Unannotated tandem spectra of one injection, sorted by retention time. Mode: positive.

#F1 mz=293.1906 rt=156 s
[202.1082, 100] [102.0967, 27] [123.1205, 20] [145.0525, 19]
[203.1129, 12] [228.1252, 7] [103.0975, 7] [193.1408, 6]
[128.1105, 6] [124.1233, 4] [275.1578, 4] [204.1080, 3]
[199.0752, 3] [266.0286, 2]

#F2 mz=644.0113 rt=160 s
[644.0138, 100] [602.0202, 52] [603.0294, 21] [622.0037, 10]
[639.0179, 10] [582.0118, 9] [106.0844, 7] [517.9850, 7]
[329.9635, 7] [244.9271, 7] [353.9789, 7] [563.0079, 7]
[597.9639, 6] [457.0979, 6]

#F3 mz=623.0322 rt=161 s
[540.0052, 100] [623.0314, 98] [477.9883, 38] [558.0163, 37]
[475.9916, 24] [393.9698, 22] [455.9874, 20] [413.9763, 16]
[415.9710, 14] [541.0085, 13] [331.9531, 12] [351.9588, 9]
[289.9443, 7] [457.9818, 6]

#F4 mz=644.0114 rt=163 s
[602.0226, 100] [644.0087, 68] [603.0190, 20] [637.9720, 18]
[561.9991, 11] [538.0043, 10] [393.1924, 9] [617.9536, 9]
[436.0297, 8] [539.9938, 8] [641.0057, 8] [388.2521, 7]
[456.0070, 7] [639.9897, 7]

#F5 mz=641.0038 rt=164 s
[602.0214, 100] [603.0325, 18] [641.0040, 14] [582.0065, 9]
[562.0101, 8] [518.0111, 8] [538.0268, 5] [622.0410, 5]
[637.9781, 5] [477.9842, 5] [604.0200, 4] [353.1762, 4]
[599.1964, 4] [330.9983, 4]

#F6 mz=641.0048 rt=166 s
[602.0226, 100] [539.9979, 15] [582.0061, 12] [603.0416, 11]
[641.0124, 10] [518.0007, 5] [538.0080, 5] [286.9864, 5]
[455.9738, 5] [205.1211, 5] [316.1326, 5] [271.0075, 4]
[345.0041, 4] [524.5795, 4]

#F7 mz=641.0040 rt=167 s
[602.0226, 100] [603.0244, 11] [641.0014, 11] [518.0024, 7]
[540.0161, 5] [404.9617, 5] [582.0180, 5] [621.2302, 5]
[538.0166, 4] [318.9640, 4] [424.0092, 4] [383.1623, 4]
[521.0113, 4] [329.1747, 4]

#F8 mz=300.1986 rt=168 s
[202.1090, 100] [216.1268, 70] [245.1500, 22] [145.0549, 14]
[123.1222, 11] [227.1382, 10] [162.0757, 9] [144.1061, 9]
[159.0649, 8] [116.1146, 8] [102.0971, 7] [176.0906, 7]
[143.0950, 7] [203.1003, 7]

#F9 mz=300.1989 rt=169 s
[202.1096, 100] [216.1224, 82] [245.1501, 37] [203.1086, 21]
[227.1423, 20] [116.1085, 18] [159.0650, 17] [143.0944, 16]
[145.0584, 16] [123.1200, 15] [162.0800, 13] [99.0504, 12]
[102.0972, 11] [217.1354, 9]

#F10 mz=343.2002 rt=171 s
[202.1086, 100] [203.1132, 19] [123.1189, 18] [162.0825, 13]
[228.1251, 8] [228.1055, 7] [324.2197, 7] [96.0997, 6]
[216.9005, 5] [101.0242, 5] [99.0499, 5] [285.0522, 4]
[145.0497, 4] [284.2031, 4]

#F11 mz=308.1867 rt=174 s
[149.0626, 100] [167.1046, 25] [308.1842, 15] [163.0760, 10]
[148.0484, 10] [145.0665, 10] [273.1479, 8] [177.0923, 8]
[175.0791, 7] [173.0621, 7] [189.0503, 7] [225.0763, 7]
[112.0422, 7] [184.0703, 7]

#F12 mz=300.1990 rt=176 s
[202.1090, 100] [216.1250, 58] [102.0967, 43] [159.0667, 31]
[123.1202, 26] [239.0889, 16] [193.1417, 11] [145.0522, 11]
[245.1544, 11] [124.1246, 8] [203.1077, 8] [227.1411, 8]
[115.0456, 7] [284.1834, 7]

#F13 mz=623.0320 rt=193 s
[540.0051, 100] [623.0320, 94] [477.9889, 37] [558.0177, 35]
[393.9698, 24] [475.9920, 24] [455.9872, 19] [415.9716, 15]
[413.9760, 15] [541.0076, 13] [331.9523, 12] [351.9594, 9]
[457.9828, 7] [289.9430, 7]

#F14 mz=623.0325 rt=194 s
[540.0062, 100] [623.0328, 99] [477.9889, 41] [558.0180, 35]
[475.9926, 24] [393.9706, 22] [455.9871, 21] [413.9771, 16]
[415.9719, 15] [331.9547, 13] [541.0096, 13] [351.9602, 10]
[289.9453, 7] [457.9837, 6]

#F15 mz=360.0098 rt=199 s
[203.0671, 100] [204.0710, 13] [221.0772, 10] [219.0797, 7]
[233.0634, 7] [251.0735, 6] [197.0560, 5] [215.0667, 5]
[292.2019, 5] [202.1007, 5] [139.9948, 4] [240.0734, 4]
[255.0795, 4] [253.1546, 4]

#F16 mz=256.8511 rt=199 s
[233.0717, 100] [202.1085, 56] [251.0809, 40] [207.0921, 31]
[102.0970, 31] [215.0587, 28] [141.0932, 27] [145.0538, 22]
[123.1247, 15] [95.0915, 11] [203.1051, 9] [197.0513, 9]
[189.0815, 8] [167.1000, 8]

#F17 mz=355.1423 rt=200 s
[233.0708, 100] [207.0928, 48] [251.0797, 29] [215.0592, 18]
[189.0803, 14] [234.0734, 11] [197.0504, 10] [205.0756, 7]
[208.0961, 6] [355.1388, 5] [187.0700, 4] [179.0610, 4]
[216.0624, 3] [252.0812, 3]

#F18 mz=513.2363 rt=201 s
[233.0700, 100] [251.0821, 36] [373.1521, 26] [355.1422, 17]
[215.0601, 14] [197.0507, 10] [207.0917, 8] [234.0692, 7]
[216.0582, 4] [252.0898, 3] [374.1529, 3] [189.0783, 3]
[356.1519, 2]

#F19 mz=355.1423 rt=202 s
[233.0701, 100] [207.0909, 33] [216.1255, 23] [159.0650, 20]
[251.0760, 19] [215.0568, 15] [197.0504, 14] [189.0802, 12]
[234.0760, 10] [324.2175, 10] [145.0535, 10] [202.1080, 9]
[252.0846, 8] [99.0451, 7]

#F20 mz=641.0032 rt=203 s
[602.0272, 100] [603.0303, 14] [641.0043, 14] [261.1233, 7]
[483.2411, 7] [582.0156, 7] [538.0172, 6] [204.8841, 5]
[458.9837, 5] [309.9601, 5] [546.2255, 5] [474.0078, 5]
[602.9955, 5] [539.9990, 5]

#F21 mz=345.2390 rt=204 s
[114.1316, 100] [233.1649, 65] [120.0841, 38] [175.1191, 37]
[115.1351, 22] [288.1967, 20] [185.1021, 20] [261.1635, 10]
[234.1678, 9] [114.0983, 9] [272.1760, 9] [239.1466, 7]
[103.0574, 7] [148.0472, 5]

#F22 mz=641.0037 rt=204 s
[602.0218, 100] [603.0248, 22] [582.0160, 18] [640.9966, 9]
[520.0066, 8] [622.0000, 8] [540.0070, 7] [143.1259, 7]
[621.0466, 7] [506.8370, 6] [571.1448, 6] [441.9296, 6]
[638.0202, 6] [572.0620, 6]

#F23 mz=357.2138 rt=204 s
[216.1243, 100] [202.1075, 82] [159.0690, 37] [123.1203, 22]
[115.0462, 15] [140.1438, 14] [245.1529, 14] [298.2042, 14]
[324.2177, 13] [199.1888, 13] [204.1108, 12] [217.1252, 11]
[228.1286, 11] [203.1134, 10]

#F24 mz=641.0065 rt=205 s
[602.0263, 100] [603.0265, 28] [641.0003, 19] [582.0216, 10]
[540.0091, 9] [637.9678, 6] [159.0833, 6] [373.9734, 5]
[375.0201, 5] [519.9906, 5] [353.1944, 4] [438.9929, 4]
[297.0066, 4] [312.1050, 4]

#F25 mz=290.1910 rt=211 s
[202.1085, 100] [123.1210, 26] [145.0555, 18] [99.0517, 17]
[228.1205, 10] [203.1113, 9] [264.9146, 9] [284.1890, 8]
[102.0943, 7] [194.0222, 7] [217.0394, 7] [165.0914, 6]
[101.0679, 6] [191.0689, 6]

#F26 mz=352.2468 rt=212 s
[114.1321, 100] [192.1040, 37] [233.1658, 19] [120.0844, 13]
[100.1176, 13] [132.0841, 12] [175.1207, 10] [185.1069, 9]
[115.1356, 8] [261.1541, 7] [302.2295, 7] [193.1098, 4]
[176.1257, 4] [262.1598, 3]

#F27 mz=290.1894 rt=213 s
[202.1077, 100] [227.1431, 25] [145.0554, 23] [102.0976, 16]
[171.0154, 10] [228.1294, 9] [95.0916, 9] [175.9865, 8]
[154.9476, 8] [288.2596, 8] [197.0511, 8] [233.0632, 8]
[190.8770, 7] [123.0488, 7]

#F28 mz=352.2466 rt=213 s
[114.1324, 100] [100.1166, 43] [233.1638, 26] [185.1074, 17]
[120.0853, 16] [175.1212, 14] [115.1353, 13] [302.2169, 9]
[261.1574, 8] [234.1694, 6] [192.1034, 6] [285.1935, 5]
[128.1111, 4] [128.1487, 4]

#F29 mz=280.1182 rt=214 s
[178.0521, 100] [192.0676, 72] [234.1165, 43] [179.0510, 14]
[235.1158, 11] [193.0720, 9] [166.0514, 9] [158.0647, 8]
[176.0917, 7] [252.0832, 7] [183.9193, 7] [165.0599, 7]
[220.9247, 6] [124.0932, 6]

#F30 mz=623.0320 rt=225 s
[540.0056, 100] [623.0317, 91] [477.9879, 41] [558.0165, 32]
[393.9690, 24] [475.9930, 23] [455.9855, 20] [413.9764, 15]
[415.9718, 15] [331.9548, 12] [541.0078, 12] [351.9593, 9]
[289.9424, 7] [353.9549, 6]

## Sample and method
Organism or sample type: Trachymyrmex septentrionalis
MS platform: impact
Preparation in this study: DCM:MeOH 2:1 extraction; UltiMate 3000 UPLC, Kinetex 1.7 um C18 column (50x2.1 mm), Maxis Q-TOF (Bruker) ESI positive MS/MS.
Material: ant
Extract: dichloromethane-methanol 2:1
Treatment: Trichoderma sp. JKS1921
Data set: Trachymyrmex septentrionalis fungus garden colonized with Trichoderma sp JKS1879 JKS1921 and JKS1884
